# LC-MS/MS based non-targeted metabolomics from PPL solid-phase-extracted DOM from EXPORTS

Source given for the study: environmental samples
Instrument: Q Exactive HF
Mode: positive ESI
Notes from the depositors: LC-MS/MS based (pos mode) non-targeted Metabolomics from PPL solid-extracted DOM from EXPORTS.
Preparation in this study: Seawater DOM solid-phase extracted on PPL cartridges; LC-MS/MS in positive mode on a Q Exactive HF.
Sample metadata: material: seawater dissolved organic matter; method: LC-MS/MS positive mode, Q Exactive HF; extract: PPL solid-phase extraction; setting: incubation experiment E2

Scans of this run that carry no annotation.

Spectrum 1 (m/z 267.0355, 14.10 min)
m/z,intensité
68.9247,7
73.0474,100
91.0578,95
224.2758,9
225.0425,13
227.0227,12
229.0014,37
252.9845,28
265.0210,19
267.0351,21

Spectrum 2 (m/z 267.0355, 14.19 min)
m/z,intensité
59.0321,2
61.0112,3
73.0474,100
91.0579,86
114.0737,3
145.0744,2
152.8397,2
192.9823,2
211.0276,6
218.0235,5
218.0493,4
225.0436,8
227.0226,13
229.0016,35
240.9466,2
247.0125,5
248.9895,4
251.0049,7
252.9830,29
265.0202,23
267.0353,24

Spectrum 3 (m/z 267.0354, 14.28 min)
m/z,intensité
61.0111,3
73.0474,100
75.0268,2
91.0578,88
93.0369,3
114.0737,5
192.9819,2
197.0093,2
209.0137,2
210.9914,3
211.0272,6
224.1270,2
225.0425,6
227.0218,9
229.0016,35
240.9478,2
247.0123,7
248.9903,4
251.0046,6
252.9830,25
265.0194,23
267.0352,20

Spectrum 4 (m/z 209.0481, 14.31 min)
m/z,intensité
111.0668,12
125.0826,100
135.1684,10
209.0474,58

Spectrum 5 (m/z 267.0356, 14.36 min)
m/z,intensité
67.9355,3
73.0474,100
75.0266,3
91.0579,97
114.0735,5
190.9883,2
192.9834,3
203.8820,2
208.9558,3
210.9911,2
211.0267,7
220.9817,5
225.0423,7
227.0228,12
229.0016,39
247.0120,7
248.9896,4
250.9703,4
251.0045,9
252.9834,28
265.0197,22
267.0350,26

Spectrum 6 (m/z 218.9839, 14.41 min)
m/z,intensité
84.0101,22
85.8834,9
102.0204,38
120.0305,39
143.0467,20
151.9279,11
162.9937,12
169.9373,20
170.9450,14
174.2010,9
180.9292,32
190.9877,23
198.9398,100
203.1427,56

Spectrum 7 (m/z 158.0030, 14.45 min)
m/z,intensité
57.0342,2
58.0658,2
60.9875,1
63.0027,3
70.0657,1
72.0814,7
74.0605,3
75.9952,1
78.9976,16
87.0558,3
97.0080,32
99.0918,1
100.0758,4
106.9923,40
113.0597,4
116.0707,3
116.9722,2
120.0241,2
125.0027,100
130.0076,3
141.1021,1
148.0185,5

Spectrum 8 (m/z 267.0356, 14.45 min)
m/z,intensité
58.9248,2
73.0474,100
75.0273,2
91.0579,83
114.0739,4
190.9892,2
203.8803,2
206.0480,2
210.9910,3
211.0280,6
223.0272,2
225.0440,6
227.0227,11
229.0014,34
240.9463,3
247.0133,5
248.9906,4
251.0046,8
252.9834,26
265.0194,20
267.0353,17

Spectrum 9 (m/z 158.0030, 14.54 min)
m/z,intensité
57.0343,2
63.0029,3
72.0815,3
74.0605,2
78.9976,17
97.0080,30
100.0761,1
106.9923,42
113.0596,3
116.0706,3
120.0241,1
125.0027,100
130.0083,2
143.0134,1
148.0182,6
153.0338,1
158.0028,1

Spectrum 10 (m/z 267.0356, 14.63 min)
m/z,intensité
55.9755,6
73.0474,100
91.0579,94
114.0736,11
117.9908,15
136.0007,14
164.9483,6
196.9529,6
211.0275,7
225.0441,9
227.0221,11
229.0015,40
251.0049,15
252.9832,30
254.9612,7
265.0201,21
267.0354,28

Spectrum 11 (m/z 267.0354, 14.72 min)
m/z,intensité
59.0317,2
61.0113,3
73.0474,100
75.0267,3
91.0579,88
114.0735,4
192.9824,2
209.0131,2
210.9904,3
211.0276,6
223.0274,2
225.0427,4
227.0221,11
229.0015,34
240.9469,2
247.0120,5
248.9893,5
250.9690,3
251.0036,7
252.9832,28
265.0199,21
267.0352,19

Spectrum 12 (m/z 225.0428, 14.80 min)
m/z,intensité
90.0378,4
177.2236,3
225.0425,100

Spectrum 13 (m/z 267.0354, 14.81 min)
m/z,intensité
61.0112,2
73.0474,100
75.0267,4
91.0579,90
114.0737,4
192.9822,2
209.0127,2
210.9915,2
211.0273,8
223.0272,2
225.0424,7
227.0223,14
229.0017,35
240.9482,2
247.0117,6
248.9899,4
250.9695,4
251.0034,8
251.9755,2
252.9835,27
265.0195,22
267.0352,22

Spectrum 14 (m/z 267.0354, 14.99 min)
m/z,intensité
59.0319,2
61.0110,2
73.0474,100
75.0267,3
91.0579,87
114.0737,3
192.9814,2
209.0115,2
210.9903,3
211.0272,5
220.7804,3
225.0431,6
227.0225,9
229.0016,34
240.9460,2
247.0127,6
248.9887,6
250.9720,3
251.0044,7
252.9834,25
265.0194,21
267.0350,19

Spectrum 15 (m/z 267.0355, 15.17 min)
m/z,intensité
61.0109,2
73.0474,100
75.0267,3
91.0579,83
93.0372,2
114.0733,4
192.9824,2
209.0128,1
210.9912,2
211.0267,6
220.7701,2
225.0429,7
227.0227,11
229.0016,34
240.9478,3
247.0112,5
248.9880,5
250.9723,2
251.0046,7
252.9834,23
265.0197,22
267.0354,19

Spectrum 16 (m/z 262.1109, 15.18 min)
m/z,intensité
73.0475,45
91.0580,41
96.1266,7
221.0832,15
224.2624,8
239.0952,100

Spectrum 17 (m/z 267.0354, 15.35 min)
m/z,intensité
59.0323,3
61.0117,2
73.0475,100
75.0274,3
77.0427,2
91.0579,95
114.0746,4
192.9822,2
210.9926,2
211.0271,6
225.0422,6
227.0222,10
229.0017,35
240.9468,3
247.0132,6
248.9900,4
250.9702,4
251.0051,8
252.9836,28
265.0200,22
265.0514,2
267.0352,21

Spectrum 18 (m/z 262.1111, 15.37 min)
m/z,intensité
51.0249,6
73.0475,49
73.9301,7
91.0579,43
221.0845,14
224.2539,10
239.0946,100
253.8517,7

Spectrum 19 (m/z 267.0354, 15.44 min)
m/z,intensité
59.0321,2
61.0117,3
73.0474,100
74.0976,2
75.0273,2
91.0578,90
114.0737,4
192.9828,2
210.9900,2
211.0268,6
225.0421,7
227.0220,10
229.0014,39
240.9471,2
247.0115,7
248.9900,4
250.9757,2
251.0052,8
251.9766,2
252.9833,28
265.0195,21
267.0354,21

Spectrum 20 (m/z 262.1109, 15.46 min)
m/z,intensité
73.0474,48
73.1042,5
91.0579,56
134.8653,6
151.1425,6
221.0853,8
224.2441,6
239.0951,100

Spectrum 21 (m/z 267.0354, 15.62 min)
m/z,intensité
59.0319,2
61.0110,2
73.0474,100
75.0267,2
91.0579,87
114.0736,5
192.9824,2
210.9914,2
211.0272,6
221.9850,2
225.0431,6
227.0222,11
229.0014,37
229.0271,2
240.9481,3
247.0123,6
248.9868,4
250.9696,3
251.0046,7
252.9830,24
265.0197,24
267.0350,20

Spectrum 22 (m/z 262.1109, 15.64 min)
m/z,intensité
73.0474,56
91.0577,54
221.0848,12
224.2472,7
239.0949,100

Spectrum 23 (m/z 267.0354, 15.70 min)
m/z,intensité
59.0317,2
61.0110,3
73.0474,100
75.0265,3
91.0578,85
114.0734,4
192.9827,3
210.9903,3
211.0263,6
223.0261,2
225.0423,6
227.0223,11
228.9764,2
229.0013,33
240.9471,2
247.0136,6
248.9891,4
250.9690,2
251.0040,8
252.9832,26
265.0193,21
267.0349,21

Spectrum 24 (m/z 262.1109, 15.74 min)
m/z,intensité
73.0475,39
91.0578,51
114.0734,7
214.9813,5
221.0852,13
224.2574,8
239.0953,100

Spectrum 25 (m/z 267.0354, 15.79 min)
m/z,intensité
59.0319,2
61.0111,2
73.0475,100
75.0266,3
91.0579,88
114.0733,4
192.9830,3
209.0126,2
210.9906,2
211.0270,6
225.0425,7
227.0224,13
229.0016,38
240.9468,3
247.0125,7
248.9902,4
250.9727,2
251.0045,8
252.0181,2
252.9834,27
265.0201,20
267.0349,20

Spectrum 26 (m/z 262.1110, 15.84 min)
m/z,intensité
73.0475,47
91.0579,43
193.2150,5
206.0486,5
221.0850,11
224.2546,8
239.0952,100

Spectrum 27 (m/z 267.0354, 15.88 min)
m/z,intensité
73.0474,100
75.0265,3
91.0579,89
93.0368,2
114.0738,5
210.9907,2
211.0278,5
221.1680,2
223.0269,2
225.0435,7
227.0220,11
229.0015,38
229.0272,2
240.9464,3
247.0122,6
248.9892,4
250.9716,3
251.0036,9
252.0149,2
252.9832,24
265.0197,21
267.0349,23

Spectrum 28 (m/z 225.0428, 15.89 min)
m/z,intensité
91.0576,4
93.0544,2
223.1757,3
225.0428,100

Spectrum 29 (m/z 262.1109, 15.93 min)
m/z,intensité
57.0355,5
73.0475,39
91.0579,46
221.0847,11
224.2417,9
239.0949,100

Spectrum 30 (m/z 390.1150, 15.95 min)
m/z,intensité
63.9175,5
67.9776,4
134.0802,5
267.0005,8
269.0142,9
283.0303,100
285.0111,9
285.0462,62
301.0396,9
303.3257,8

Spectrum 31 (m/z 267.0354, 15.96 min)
m/z,intensité
59.0319,2
61.0112,2
73.0474,100
75.0267,3
91.0579,85
114.0741,4
192.9833,2
210.9924,2
211.0265,6
217.8961,4
223.0275,2
225.0424,6
227.0225,12
229.0015,34
240.9472,3
247.0114,6
248.9891,4
250.9694,3
251.0048,7
252.9834,23
265.0198,21
267.0354,20

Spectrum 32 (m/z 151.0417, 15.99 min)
m/z,intensité
67.0549,58
71.0496,27
73.0472,25
75.0267,36
75.0442,30
81.0702,50
95.0493,40
95.0858,84
100.9359,86
105.0697,35
109.0648,40
109.1016,35
123.0806,42
126.0435,26
151.0414,100
